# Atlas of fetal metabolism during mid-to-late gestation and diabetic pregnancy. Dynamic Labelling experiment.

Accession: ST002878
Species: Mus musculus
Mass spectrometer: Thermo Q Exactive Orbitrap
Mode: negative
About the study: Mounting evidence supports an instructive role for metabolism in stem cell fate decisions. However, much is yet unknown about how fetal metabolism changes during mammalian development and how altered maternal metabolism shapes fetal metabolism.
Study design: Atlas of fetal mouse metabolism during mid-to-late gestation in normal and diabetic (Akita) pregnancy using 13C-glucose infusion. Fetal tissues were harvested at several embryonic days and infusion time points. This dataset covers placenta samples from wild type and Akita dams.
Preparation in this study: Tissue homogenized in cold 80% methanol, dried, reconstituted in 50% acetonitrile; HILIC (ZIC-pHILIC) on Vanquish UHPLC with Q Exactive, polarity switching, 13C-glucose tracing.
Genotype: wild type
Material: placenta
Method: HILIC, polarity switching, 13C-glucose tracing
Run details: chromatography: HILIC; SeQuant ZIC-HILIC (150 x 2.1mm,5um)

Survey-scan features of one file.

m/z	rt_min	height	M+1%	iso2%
220.8984	10.84	2.2e4	-	-
239.8701	10.84	2.1e4	-	-
144.1014	10.84	1.2e4	-	-
182.9872	10.84	9.4e3	-	-
264.9509	10.89	1.4e5	10	-
615.0890	10.89	5.2e4	21	-
240.8694	10.89	4.9e4	-	-
166.9735	10.89	3.3e4	-	-
237.8697	10.89	3.0e4	-	-
236.8688	10.89	1.6e4	-	-
354.8938	10.89	1.6e4	-	-
597.0786	10.89	1.4e4	-	-
71.0123	10.89	1.1e4	-	-
272.0877	10.89	8.9e3	-	-
554.0838	10.95	4.0e4	-	-
286.9327	10.95	2.5e4	-	-
308.9146	10.95	1.3e4	-	-
145.0126	11.00	2.1e4	-	-
150.0293	11.00	8.1e3	-	-
386.1803	11.00	8.0e3	-	-
368.9976	11.06	3.4e4	-	-
223.1162	11.06	2.2e4	-	-
260.8787	11.06	9.5e3	-	-
141.0541	11.06	7.3e3	-	-
583.0996	11.12	3.0e4	-	-
370.8706	11.12	2.8e4	-	-
220.9171	11.12	1.8e4	-	-
156.0763	11.12	1.6e4	-	-
166.0453	11.12	1.5e4	-	-
330.8788	11.12	1.2e4	-	-
135.0547	11.12	1.0e4	-	-
422.8418	11.12	1.0e4	-	-
111.0548	11.12	9.1e3	-	-
206.9099	11.12	8.7e3	-	-
462.0649	11.18	5.6e4	-	-
154.0494	11.18	7.6e3	-	-
125.0592	11.18	7.1e3	-	-
253.9049	11.23	1.3e4	-	-
180.9245	11.23	1.3e4	-	-
220.8858	11.23	1.1e4	-	-
351.8585	11.23	1.0e4	-	-
140.0449	11.23	9.7e3	-	-
457.6007	11.29	3.5e4	-	-
161.0916	11.29	2.2e4	-	-
204.0321	11.29	1.7e4	-	-
270.8873	11.29	1.6e4	-	-
248.0223	11.29	8.9e3	-	-
131.0810	11.34	2.1e5	6	-
432.9687	11.34	6.1e4	-	-
189.1230	11.34	5.3e4	-	-
286.8892	11.34	1.5e4	-	-
116.9318	11.34	1.3e4	-	-
177.9015	11.34	1.3e4	-	-
899.2855	11.34	1.1e4	-	-
497.0631	11.40	1.5e5	-	-
192.9099	11.40	1.2e5	-	-
114.9325	11.40	1.2e5	-	-
134.8931	11.40	1.2e5	-	-
196.9019	11.40	9.2e4	-	-
273.8820	11.40	8.1e4	-	-
118.9253	11.40	5.8e4	-	-
402.9930	11.40	5.6e4	-	-
99.9242	11.40	5.4e4	-	-
176.8938	11.40	4.5e4	-	-
136.8900	11.40	3.8e4	-	-
601.0063	11.40	3.6e4	-	-
585.0446	11.40	3.4e4	-	-
274.8795	11.40	3.2e4	-	-
350.8588	11.40	3.0e4	-	-
622.9878	11.40	2.8e4	-	-
582.0342	11.40	2.8e4	-	-
519.0452	11.40	2.4e4	-	-
178.9015	11.40	2.4e4	-	-
244.8735	11.40	1.8e4	-	-
189.0399	11.40	1.7e4	-	-
138.9089	11.40	1.6e4	-	-
171.0733	11.40	1.5e4	-	-
156.9195	11.40	1.5e4	-	-
135.8932	11.40	1.2e4	-	-
72.9682	11.40	8.3e3	-	-
442.0150	11.46	7.4e4	-	-
543.9628	11.46	7.2e4	-	-
565.9445	11.46	4.6e4	-	-
136.9414	11.46	3.2e4	-	-
208.9331	11.46	3.1e4	-	-
587.9267	11.46	2.7e4	-	-
362.0491	11.46	2.4e4	-	-
200.1722	11.46	7.6e3	-	-
237.0981	11.51	2.2e4	-	-
286.9108	11.51	1.7e4	-	-
135.0490	11.51	7.3e3	-	-
259.0214	11.57	3.0e4	-	-
210.9302	11.57	1.5e4	-	-
246.8967	11.63	1.6e4	-	-
218.9095	11.63	7.7e3	-	-
236.9202	11.69	1.6e4	-	-
526.8167	11.69	9.4e3	-	-
322.8834	11.69	8.4e3	-	-
128.0701	11.75	8.3e4	-	-
187.1437	11.75	7.3e4	-	-
298.9122	11.75	2.8e4	-	-
286.0120	11.75	1.8e4	-	-
210.0791	11.75	1.1e4	-	-
178.0528	11.75	9.1e3	-	-
422.8419	11.75	7.6e3	-	-
237.9308	11.80	3.6e4	-	-
144.9738	11.80	3.6e4	-	-
178.9325	11.80	2.3e4	-	-
426.8577	11.80	1.2e4	-	-
110.9383	11.80	1.1e4	-	-
139.9365	11.80	6.9e3	-	-
149.0592	11.80	6.8e3	-	-
310.8763	11.86	7.7e4	-	-
282.9096	11.86	1.5e4	-	-
156.9503	11.86	1.4e4	-	-
351.8584	11.86	8.3e3	-	-
244.9045	11.92	9.9e4	-	-
277.9234	11.92	5.9e4	-	-
417.9736	11.92	3.7e4	-	-
347.9860	11.92	1.5e4	-	-
194.9136	11.92	1.4e4	-	-
456.8327	11.92	1.2e4	-	-
326.8500	11.92	1.1e4	-	-
413.9578	11.92	1.1e4	-	-
359.8900	11.92	1.0e4	-	-
320.8733	11.92	1.0e4	-	-
182.9298	11.92	8.5e3	-	-
366.8424	11.92	8.4e3	-	-
296.8743	11.92	7.5e3	-	-
400.8662	11.98	7.7e4	-	-
312.9129	11.98	6.3e4	-	-
416.8401	11.98	3.1e4	-	-
360.8864	11.98	2.5e4	-	-
343.8947	11.98	2.4e4	-	-
440.8583	11.98	2.3e4	-	-
94.9759	11.98	1.7e4	-	-
293.8975	11.98	1.6e4	-	-
523.9372	11.98	1.6e4	-	-
460.8451	11.98	1.4e4	-	-
359.8691	11.98	1.2e4	-	-
253.0851	11.98	1.1e4	-	-
386.8450	11.98	1.0e4	-	-
542.7900	11.98	9.5e3	-	-
197.9016	11.98	9.4e3	-	-
286.9239	11.98	8.2e3	-	-
103.0021	11.98	7.4e3	-	-
229.9175	11.98	7.2e3	-	-
448.8380	11.98	7.0e3	-	-
109.0279	11.98	6.6e3	-	-
426.9737	11.98	6.6e3	-	-
320.8941	12.04	4.3e4	19	-
436.8420	12.04	1.4e4	-	-
116.9318	12.04	1.1e4	-	-
362.8762	12.04	8.8e3	-	-
185.9630	12.04	8.7e3	-	-
520.8085	12.04	8.6e3	-	-
294.9023	12.09	1.4e5	-	-
204.9118	12.09	1.1e5	-	-
165.0177	12.09	7.8e4	-	-
209.0077	12.09	6.9e4	-	-
350.8686	12.09	4.9e4	-	-
132.9218	12.09	3.3e4	-	-
321.0100	12.09	2.1e4	-	-
482.8234	12.09	1.1e4	-	-
442.8315	12.09	1.0e4	-	-
298.8946	12.09	8.7e3	-	-
226.1072	12.09	8.5e3	-	-
192.1015	12.09	7.5e3	-	-
485.1965	12.15	1.6e5	19	-
507.1781	12.15	2.3e4	-	-
529.1598	12.15	1.8e4	-	-
94.9825	12.15	1.6e4	-	-
112.9357	12.15	1.3e4	-	-
327.9837	12.15	1.2e4	-	-
361.0024	12.15	1.0e4	-	-
506.8294	12.15	8.8e3	-	-
416.8515	12.15	8.7e3	-	-
345.1262	12.21	7.0e4	-	-
367.1080	12.21	3.5e4	-	-
473.0720	12.21	1.5e4	-	-
407.1005	12.21	1.5e4	-	-
358.8788	12.21	1.0e4	-	-
177.9015	12.21	9.5e3	-	-
246.9028	12.21	8.5e3	-	-
281.1494	12.21	8.4e3	-	-
136.9472	12.21	7.7e3	-	-
271.2268	12.21	6.4e3	-	-
206.9485	12.26	1.1e5	-	-
187.1185	12.26	3.3e4	-	-
166.0455	12.26	1.8e4	-	-
393.9549	12.26	1.7e4	-	-
380.8605	12.26	1.2e4	-	-
392.8326	12.26	8.3e3	-	-
250.0353	12.26	8.2e3	-	-
280.9018	12.32	3.2e4	-	-
199.1048	12.32	2.5e4	-	-
371.0406	12.32	2.5e4	-	-
436.8258	12.32	1.7e4	-	-
305.0693	12.32	1.5e4	-	-
157.0965	12.32	1.4e4	-	-
